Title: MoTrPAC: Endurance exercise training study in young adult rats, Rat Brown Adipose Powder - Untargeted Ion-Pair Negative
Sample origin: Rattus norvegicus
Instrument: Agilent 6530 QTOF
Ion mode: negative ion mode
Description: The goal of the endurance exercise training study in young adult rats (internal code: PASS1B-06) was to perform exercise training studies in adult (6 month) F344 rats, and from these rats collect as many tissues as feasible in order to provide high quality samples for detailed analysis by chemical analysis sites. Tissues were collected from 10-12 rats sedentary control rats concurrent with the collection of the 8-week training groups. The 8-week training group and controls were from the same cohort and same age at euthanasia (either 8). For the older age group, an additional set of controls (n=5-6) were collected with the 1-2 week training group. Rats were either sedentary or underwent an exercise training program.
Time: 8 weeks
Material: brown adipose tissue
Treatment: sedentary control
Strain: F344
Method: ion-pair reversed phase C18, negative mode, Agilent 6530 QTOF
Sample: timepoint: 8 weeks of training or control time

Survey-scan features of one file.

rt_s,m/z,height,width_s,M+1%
228,414.126,6.2e3,11,21
228,102.056,4.7e3,7,-
228,515.046,4.4e3,11,-
228,366.998,4.2e3,11,-
228,347.017,3.4e3,9,-
228,351.017,3.2e3,11,-
231,353.028,4.8e3,13,-
231,371.002,2.9e3,8,-
232,538.031,2.1e3,6,-
233,59.015,2.4e3,26,-
236,216.854,4.4e3,27,-
236,232.869,2.3e3,24,-
236,494.938,2.0e3,21,-
237,455.995,2.7e3,24,-
239,318.975,2.1e3,23,-
241,381.009,4.5e3,21,-
241,316.979,3.5e3,22,-
241,498.982,2.7e3,20,-
242,556.971,3.5e3,23,30
242,538.998,2.0e3,23,-
243,574.947,3.2e3,20,-
243,456.996,2.9e3,23,-
243,463.012,2.7e3,21,-
243,605.912,2.4e3,23,-
243,598.958,2.0e3,21,44
244,398.982,4.6e3,23,-
244,504.998,2.1e3,24,-
246,447.921,3.9e3,25,-
246,244.014,2.6e3,5,-
246,199.851,2.4e3,24,-
247,234.976,9.5e3,23,-
248,392.965,4.4e3,23,-
249,299.006,5.6e3,22,-
249,189.957,2.9e3,15,-
249,435.965,2.9e3,22,-
249,340.994,2.4e3,21,-
249,370.923,2.4e3,10,-
249,412.933,2.0e3,26,-
250,141.017,5.6e3,23,-
250,130.945,4.1e3,24,-
250,492.947,2.3e3,11,-
251,474.968,4.7e3,22,-
251,347.946,3.8e3,21,-
251,511.952,3.6e3,21,-
251,422.995,3.0e3,22,-
251,531.922,2.9e3,16,-
251,516.955,2.6e3,21,-
251,368.924,2.6e3,22,-
251,416.978,2.1e3,24,-
251,611.925,2.1e3,21,-
252,374.993,4.5e3,20,-
252,267.935,4.1e3,23,-
252,480.985,3.3e3,22,-
253,429.950,4.4e3,22,-
253,434.950,2.6e3,24,-
253,117.929,2.2e3,27,-
254,529.925,4.1e3,23,-
254,236.972,3.8e3,25,-
255,282.085,3.6e3,7,-
256,487.963,2.0e3,9,-
257,229.999,3.4e3,9,-
258,132.030,6.3e3,7,-
258,115.921,2.2e3,13,-
259,231.956,6.0e3,5,-
259,287.050,5.7e3,6,-
259,317.979,5.3e3,7,-
259,303.014,3.8e3,7,-
259,436.053,3.8e3,5,-
259,291.063,2.2e3,4,-
259,472.999,2.0e3,5,47
260,320.988,3.1e3,6,-
260,386.987,2.3e3,5,-
264,232.870,2.3e3,19,-
266,199.852,2.4e3,13,-
268,480.984,3.0e3,12,-
268,434.951,2.3e3,12,-
269,374.993,4.0e3,12,-
269,429.949,3.6e3,16,-
269,516.956,3.4e3,9,-
269,232.975,2.4e3,16,-
269,556.970,2.3e3,13,-
269,492.942,2.2e3,5,-
269,353.963,2.1e3,43,-
270,299.006,4.1e3,17,-
270,435.965,3.0e3,13,-
271,365.136,3.4e3,9,-
271,511.951,2.9e3,12,-
271,498.985,2.5e3,14,-
271,416.979,2.3e3,10,-
271,423.000,2.1e3,15,-
272,381.009,3.0e3,12,-
273,392.965,4.1e3,13,-
273,341.002,2.3e3,10,-
273,364.966,2.1e3,6,-
274,165.006,1.0e4,10,-
274,166.012,2.5e3,9,-
275,266.946,4.6e3,8,-
275,335.049,4.3e3,7,-
275,267.937,2.8e3,15,-
277,419.030,2.7e3,9,-
277,446.060,2.5e3,7,-
277,372.993,2.4e3,9,-
277,480.048,2.2e3,7,-
278,164.072,9.3e3,7,-
278,322.061,6.8e3,9,18
278,404.063,4.7e3,9,-
278,442.083,4.4e3,7,48
278,351.133,4.2e3,5,-
278,445.090,3.4e3,5,-
278,500.002,3.1e3,6,-
278,422.037,2.7e3,10,-
278,370.077,2.5e3,7,-
278,173.962,2.3e3,9,-
278,524.087,2.1e3,4,-
278,346.056,2.0e3,10,-
279,337.026,6.8e3,9,30
279,246.075,4.3e3,9,-
279,427.119,4.3e3,7,-
279,340.034,3.8e3,10,-
279,509.121,2.4e3,7,-
279,394.944,2.4e3,6,-
279,504.039,2.0e3,11,-
280,498.019,2.4e3,10,-
280,159.940,2.3e3,36,-
280,470.977,2.2e3,12,-
280,124.008,2.1e3,10,-
283,455.995,2.5e3,32,-
286,398.982,3.6e3,44,-
288,394.960,2.1e3,33,-
290,480.985,2.2e3,26,-
291,574.945,2.1e3,29,-
294,383.115,5.7e3,9,-
294,267.935,4.5e3,62,-
295,1155.976,8.7e3,3,-
295,983.002,7.6e3,3,-
295,1122.960,6.8e3,3,-
295,1062.018,6.6e3,3,-
295,529.925,4.0e3,44,35
295,1157.973,3.8e3,3,-
295,957.970,3.7e3,3,-
295,201.958,2.3e3,11,-
295,498.983,2.1e3,36,-
295,127.001,2.1e3,4,-
296,611.924,2.1e3,41,-
296,449.918,2.0e3,35,-
297,447.922,4.3e3,43,-
297,236.972,4.2e3,43,-
299,141.017,5.9e3,43,-
299,585.072,2.2e3,13,-
300,234.976,8.5e3,43,-
300,660.054,4.8e3,11,-
300,533.106,3.5e3,7,-
300,476.963,2.2e3,44,-
301,365.919,9.3e3,41,20
301,997.189,5.7e3,8,39
301,410.938,3.1e3,43,-
301,412.934,2.7e3,22,-
301,1075.131,2.7e3,9,63
301,601.039,2.3e3,11,-
301,651.106,2.2e3,11,-
301,600.032,2.2e3,11,-
301,325.904,2.0e3,15,-
302,645.090,6.5e3,11,28
302,1013.154,2.7e3,9,39
303,603.042,4.3e3,12,-
303,627.018,3.4e3,12,32
303,570.106,3.4e3,9,-
303,531.921,2.5e3,41,-
303,657.948,2.5e3,12,-
304,492.943,2.1e3,16,-
305,517.142,3.7e3,7,26
305,370.922,2.2e3,30,-
307,913.187,2.9e3,6,54
308,525.006,4.9e3,8,41
308,489.909,2.1e3,15,-
309,447.063,5.1e3,8,25
310,463.024,2.9e3,10,32
310,480.992,2.0e3,7,-
311,545.028,2.1e3,7,-
313,249.978,6.5e3,65,-
313,435.965,2.6e3,41,-
314,491.964,2.4e3,36,-
315,347.946,4.3e3,48,-
315,480.987,2.2e3,8,-
315,516.956,2.1e3,41,-
318,432.984,6.7e3,5,25
318,415.063,3.7e3,6,-
318,801.101,2.8e3,4,-
318,445.992,2.8e3,5,-
318,667.126,2.5e3,4,-
318,462.926,2.3e3,36,-
318,593.951,2.1e3,18,-
318,467.972,2.1e3,4,-
319,779.120,8.7e3,6,31
320,560.993,3.5e3,8,-
320,681.207,3.3e3,7,33
321,544.979,1.1e4,9,28
321,543.021,7.4e3,8,15
321,557.987,5.9e3,9,48
321,944.025,3.9e3,7,39
321,566.961,2.6e3,9,-
321,929.063,2.2e3,7,37
321,515.975,2.1e3,6,-
322,687.072,6.4e3,5,-
322,913.095,4.7e3,7,33
322,991.038,3.0e3,5,36
322,549.037,2.4e3,10,-
323,579.969,2.5e3,13,-
323,332.975,2.0e3,7,-
324,135.030,9.8e3,6,-
324,603.071,3.4e3,5,-
324,250.972,2.5e3,10,-
324,423.926,2.4e3,12,-
324,326.987,2.3e3,5,-
324,634.003,2.2e3,7,-
325,195.051,5.7e3,6,-
325,293.048,3.6e3,6,-
325,375.020,2.6e3,8,-
325,323.979,2.5e3,6,-
325,293.018,2.4e3,10,-
325,345.959,2.3e3,8,-
325,369.036,2.0e3,4,-
326,247.964,2.7e3,12,-
328,431.055,5.7e3,5,-
328,842.250,4.5e3,10,59
328,371.007,3.9e3,6,-
328,461.987,3.5e3,5,-
328,645.053,3.0e3,4,-
328,403.982,2.5e3,4,-
328,483.967,2.3e3,4,-
328,464.996,2.2e3,4,-
328,953.239,2.2e3,4,-
328,503.942,2.0e3,7,-
329,355.041,9.1e3,6,-
329,843.110,9.0e3,4,-
329,599.995,6.7e3,5,-
329,445.992,5.6e3,6,-
329,388.979,5.2e3,6,-
329,431.027,4.3e3,9,-
329,385.971,3.8e3,5,-
329,467.974,3.0e3,7,-
329,390.975,2.6e3,5,-
329,1115.291,2.6e3,5,39
329,865.093,2.4e3,4,-
329,453.011,2.3e3,7,-
329,603.003,2.2e3,5,-
329,668.988,2.2e3,4,-
329,621.976,2.0e3,4,-
329,485.032,2.0e3,9,-
330,362.292,3.3e3,4,-
330,473.001,2.4e3,5,-
332,841.247,9.7e3,10,-
332,433.177,3.6e3,5,-
335,102.976,4.3e3,17,-
336,251.975,3.3e3,17,-
337,422.932,3.7e3,54,-
337,1165.351,2.6e3,7,54
338,118.925,3.2e3,11,-
338,483.955,2.0e3,5,-
339,464.034,4.8e3,4,-
339,124.008,3.8e3,7,-
339,597.033,3.1e3,6,-
339,504.935,2.8e3,56,-
339,479.954,2.2e3,8,-
339,557.996,2.2e3,5,-
340,302.067,1.1e4,5,-
340,291.989,1.1e4,90,18
340,130.945,9.1e3,14,18
340,141.017,9.0e3,6,-
340,589.106,8.9e3,4,-
340,397.032,6.9e3,4,-
340,475.010,6.7e3,6,-
340,521.046,6.4e3,6,-
340,481.955,5.4e3,5,-
340,554.985,4.8e3,6,45
340,668.099,4.8e3,4,-
340,366.015,4.6e3,4,-
340,557.007,4.3e3,4,-
340,591.102,4.1e3,4,-
340,304.064,4.1e3,4,-
340,312.095,4.0e3,6,-
340,436.939,4.0e3,4,31
340,437.048,3.7e3,5,-
340,359.014,3.5e3,5,-
340,639.016,3.5e3,4,-
340,762.059,3.3e3,4,-
340,107.037,2.9e3,5,-
340,552.985,2.7e3,6,-
340,424.079,2.6e3,8,-
340,374.991,2.5e3,5,-
340,462.034,2.5e3,5,-
340,528.185,2.5e3,9,-
340,563.035,2.4e3,5,-
340,514.969,2.3e3,7,-
340,263.993,2.3e3,26,-
340,466.033,2.2e3,5,-
340,414.997,2.2e3,6,-
340,671.110,2.1e3,4,-
340,540.023,2.1e3,5,-
340,357.986,2.0e3,6,-
340,686.021,2.0e3,4,-
341,380.030,1.0e4,5,-
341,132.924,5.9e3,10,-
341,349.013,4.3e3,5,-
341,117.929,4.0e3,5,-
341,135.030,3.8e3,12,-
341,99.926,3.4e3,17,-
341,100.934,3.4e3,11,-
341,189.957,3.3e3,31,-
341,434.993,3.2e3,4,-
341,509.964,2.9e3,4,-
341,669.016,2.6e3,4,-
341,593.032,2.2e3,5,-
341,386.025,2.0e3,4,-
342,493.018,7.5e3,5,23
342,496.026,5.9e3,5,-
342,232.976,3.5e3,16,-
343,99.010,6.4e3,8,-
343,449.975,6.0e3,6,-
343,112.989,5.8e3,6,-
343,303.953,5.7e3,9,-
343,317.970,2.9e3,7,34
343,343.092,2.3e3,3,-
343,479.913,2.2e3,7,-
344,347.026,1.1e4,6,20
344,417.949,6.4e3,6,-
344,175.025,3.8e3,4,-
344,445.977,3.4e3,5,-
344,399.941,3.1e3,5,-
344,595.941,3.0e3,4,-
344,369.009,2.8e3,5,-
344,111.009,2.6e3,8,-
344,499.950,2.5e3,5,-
344,145.014,2.2e3,6,-
345,363.975,5.6e3,9,-
345,115.921,3.6e3,12,-
345,330.999,2.2e3,6,-
346,103.922,2.5e3,9,-
347,471.106,3.4e3,6,-
347,453.970,2.1e3,6,-
347,531.126,2.1e3,6,-
348,401.058,4.4e3,7,-
349,554.150,1.1e4,5,-
349,308.100,1.1e4,6,10
349,102.977,6.9e3,6,-
349,489.984,6.7e3,5,-
349,513.077,6.6e3,4,-
349,500.127,4.0e3,6,-
350,437.072,1.1e4,5,15
350,185.014,5.5e3,4,-
350,455.082,5.0e3,5,-
350,483.981,2.7e3,5,-
350,300.965,2.1e3,5,-
351,419.965,1.0e4,4,30
351,129.021,9.5e3,13,9
351,242.036,8.2e3,4,-
351,465.971,7.7e3,5,29
351,355.054,7.2e3,4,-
351,302.057,6.5e3,5,-
351,437.976,6.1e3,4,30
351,391.970,5.2e3,5,-
351,383.048,4.5e3,7,-
351,591.180,4.4e3,5,30
351,57.036,4.3e3,7,-
351,119.036,4.1e3,11,-
351,110.977,3.9e3,3,-
351,228.947,3.7e3,5,-
351,290.947,2.2e3,8,-
352,87.010,8.8e3,9,7
352,447.961,6.3e3,6,24
352,101.026,4.8e3,5,-
352,422.209,3.6e3,3,-
352,296.009,3.4e3,3,-
352,288.998,2.9e3,6,-
352,462.981,2.6e3,5,-
352,406.077,2.6e3,4,-
352,314.019,2.4e3,6,-
352,196.896,2.2e3,4,-
353,582.068,6.1e3,9,-
353,639.767,6.0e3,4,-
353,618.161,4.7e3,4,-
353,443.815,3.5e3,4,-
353,800.004,3.4e3,10,-
353,716.140,2.5e3,4,-
353,857.702,2.5e3,3,-
353,836.100,2.2e3,3,-
354,541.790,3.4e3,7,20
354,680.045,3.1e3,8,-
354,319.827,2.9e3,9,-
354,611.145,2.8e3,30,33
355,510.860,8.7e3,7,-
355,322.827,4.5e3,8,-
355,586.855,4.5e3,6,-
355,285.023,3.8e3,5,-
355,608.836,3.5e3,5,-
355,546.795,2.3e3,8,-
355,296.897,2.2e3,4,-
355,560.139,2.1e3,7,-
355,420.804,2.1e3,9,-
356,544.797,5.4e3,8,-
